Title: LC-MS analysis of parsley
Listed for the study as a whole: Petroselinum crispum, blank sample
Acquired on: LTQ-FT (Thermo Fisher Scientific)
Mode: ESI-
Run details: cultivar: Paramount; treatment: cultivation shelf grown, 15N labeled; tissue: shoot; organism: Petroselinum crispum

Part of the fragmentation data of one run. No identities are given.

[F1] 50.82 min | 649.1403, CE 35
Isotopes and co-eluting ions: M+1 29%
631.3380:100.0
617.2656:79.7
473.4435:76.1
630.3613:72.9
620.4062:57.1
573.4430:55.8
589.3157:54.9
604.4280:43.3
605.3475:41.1
472.4046:27.2

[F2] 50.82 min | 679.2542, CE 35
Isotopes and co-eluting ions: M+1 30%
647.3170:100.0
648.2914:75.4
603.3819:47.5
604.3460:42.4

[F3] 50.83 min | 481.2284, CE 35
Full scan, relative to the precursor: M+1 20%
435.2423:100.0
463.2914:63.1
305.2792:60.3
421.1815:49.4
419.2252:26.9
174.9930:13.1
436.8586:11.3
445.4033:9.2
160.9930:8.3
434.3507:7.8

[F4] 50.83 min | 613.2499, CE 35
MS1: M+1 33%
507.3328:100.0
337.1844:90.1
468.3721:77.9
275.2097:73.6
192.9690:53.0
467.5411:39.7
557.3492:38.8
355.1230:31.8
235.0765:31.0
510.2939:17.7

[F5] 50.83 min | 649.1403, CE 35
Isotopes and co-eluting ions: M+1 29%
473.4268:100.0
631.4781:92.2
617.3931:77.1
632.3762:62.8
618.3723:42.0
589.4153:32.1
605.4505:22.5
621.3540:21.9
505.2881:17.8
573.4630:17.1

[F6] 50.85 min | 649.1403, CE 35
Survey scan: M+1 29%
631.4420:100.0
473.3613:82.8
617.3359:49.4
620.4096:35.0
573.2996:31.7
472.3491:31.6
605.3298:29.0
630.3636:26.7
604.1268:23.8
587.7278:20.2

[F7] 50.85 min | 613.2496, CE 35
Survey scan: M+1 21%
507.3339:100.0
275.1209:67.3
337.1713:60.5
193.0223:47.8
557.3399:32.1
235.0962:24.2
355.2394:22.7
467.7963:18.9
468.5489:13.9
594.9290:12.5

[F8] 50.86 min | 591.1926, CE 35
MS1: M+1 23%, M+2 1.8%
573.4738:100.0
547.2841:74.1
563.3514:51.6
474.5043:44.6
271.0791:42.0
297.1607:41.3
269.2593:39.9
529.3534:39.3
270.0125:36.5
562.5419:31.9

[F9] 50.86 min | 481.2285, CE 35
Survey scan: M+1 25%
463.2077:100.0
435.4162:85.3
305.1733:69.6
421.1430:64.5
175.0335:36.1
156.9990:26.2
363.4011:15.1
445.2177:14.0
401.3355:13.9
159.0262:11.9

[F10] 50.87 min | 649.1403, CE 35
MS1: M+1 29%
631.3323:100.0
473.4310:97.7
617.2498:45.6
587.4033:18.0
621.3961:17.7
573.4316:16.7
605.3742:14.9
517.1851:13.2
632.4398:12.4
603.3482:11.0

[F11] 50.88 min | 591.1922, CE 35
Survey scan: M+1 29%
547.1297:100.0
270.0684:84.8
548.2610:62.5
269.2460:61.1
572.5811:34.9
549.2571:33.2
573.2957:30.3
445.4687:29.6
291.0413:26.8
563.3828:22.8

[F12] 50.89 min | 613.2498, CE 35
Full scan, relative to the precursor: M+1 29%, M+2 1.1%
507.3588:100.0
275.2383:82.8
193.0455:73.1
337.2328:67.1
355.2216:37.7
557.4341:36.8
235.1080:21.9
510.3312:9.5
468.4553:9.2
233.2409:7.8

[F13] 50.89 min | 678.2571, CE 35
646.2398:100.0
602.3720:51.4
634.2750:12.3

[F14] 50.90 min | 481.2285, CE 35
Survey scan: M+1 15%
463.2568:100.0
305.3273:85.0
421.2916:61.7
435.3948:58.4
175.0833:29.1
437.1928:12.4
445.3367:12.1
160.9416:11.3
419.4522:9.8
453.5018:9.7

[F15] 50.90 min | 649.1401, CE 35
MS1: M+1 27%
473.4125:100.0
631.3388:55.4
617.3817:52.1
605.2872:30.3
573.4932:19.9
616.7716:13.7
621.2323:13.3
474.4170:12.0
603.5108:10.4
574.4841:7.8

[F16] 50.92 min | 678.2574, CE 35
646.2657:100.0
602.3884:47.6
634.3965:12.7
601.7725:4.1

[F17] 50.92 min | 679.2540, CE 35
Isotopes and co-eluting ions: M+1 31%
648.2858:100.0
649.2664:78.1
604.3878:48.2
605.3817:33.2
603.5169:10.0
647.3882:10.0

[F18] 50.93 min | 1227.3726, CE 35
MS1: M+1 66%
957.5381:100.0
1164.8743:51.0
1045.5327:45.1
539.2437:42.0
1165.6740:32.2
1183.4749:24.5
1182.3263:16.0
1199.4500:14.8
1103.3134:8.9

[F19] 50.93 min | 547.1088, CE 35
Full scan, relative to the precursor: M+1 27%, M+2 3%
199.0973:100.0
241.1880:58.0
200.1356:51.7
253.1129:32.0
325.1653:26.5
385.1804:26.3
307.0790:26.2
386.0653:25.5
242.2039:18.0
254.0835:16.9

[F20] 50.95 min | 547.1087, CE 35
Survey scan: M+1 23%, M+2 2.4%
199.0680:100.0
241.1197:76.8
385.1746:73.2
324.9750:40.7
200.1455:35.9
254.1996:34.8
242.0974:33.2
253.0430:28.2
326.2046:26.8
530.6162:24.6

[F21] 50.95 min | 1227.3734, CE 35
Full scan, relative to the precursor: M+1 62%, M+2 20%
1096.4313:100.0
1198.6672:83.3
359.1458:78.8
1195.4469:76.0
679.4177:73.7
644.4226:41.2
999.1262:37.5
1209.1218:36.4
1086.6675:35.2
786.6645:31.8

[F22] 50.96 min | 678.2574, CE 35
646.3068:100.0
602.3907:61.5
634.3946:22.1
645.7064:8.6
633.7447:5.5

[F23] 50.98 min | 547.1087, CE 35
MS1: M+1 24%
199.1379:100.0
241.0618:65.9
254.1149:54.1
385.1099:43.1
253.0999:41.0
325.2861:38.4
459.3495:31.2
307.1697:20.8
487.1617:18.1
200.1705:17.9

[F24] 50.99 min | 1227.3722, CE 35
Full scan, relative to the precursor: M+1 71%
1104.1084:100.0
1182.7299:83.8
1209.2584:60.5
821.0596:32.7
814.4719:32.5
1003.4349:29.0
1195.2180:28.9
473.3217:26.2
977.1093:25.6
952.6035:24.7

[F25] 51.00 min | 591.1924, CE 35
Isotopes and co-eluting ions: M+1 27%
573.4566:100.0
415.3262:53.9
299.1736:40.1
547.9297:35.0
445.2173:22.6
273.3130:18.0
548.6511:16.9
446.4036:14.0
519.3862:12.0
291.3254:11.7

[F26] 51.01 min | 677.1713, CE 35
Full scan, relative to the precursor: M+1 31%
633.2213:100.0
617.3492:5.6
645.3746:4.7
601.4387:3.8
635.2897:3.3
591.2928:3.0

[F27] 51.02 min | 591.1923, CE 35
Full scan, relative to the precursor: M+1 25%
547.2581:100.0
415.4890:84.5
299.1124:77.0
433.4434:49.5
545.5561:44.2
573.7429:37.0
538.3542:33.4
284.1888:32.9
548.0548:30.2
561.4304:30.0

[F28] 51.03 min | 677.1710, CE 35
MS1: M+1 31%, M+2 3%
633.2424:100.0
617.2553:4.0
591.3554:3.9
645.3549:3.4

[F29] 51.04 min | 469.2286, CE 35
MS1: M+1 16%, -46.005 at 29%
423.3750:100.0
425.2895:31.8
441.2622:19.2
451.2862:12.3
397.2717:11.6
259.2228:7.4
299.2790:4.8
325.1230:4.3

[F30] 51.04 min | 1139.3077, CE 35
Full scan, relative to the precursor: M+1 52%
1121.7343:100.0
1073.3613:72.8
442.3170:69.7
1103.4966:68.9
1094.2955:60.9
407.3161:41.5
1019.3303:34.7
706.7363:33.6
768.9824:31.6
575.8866:29.3
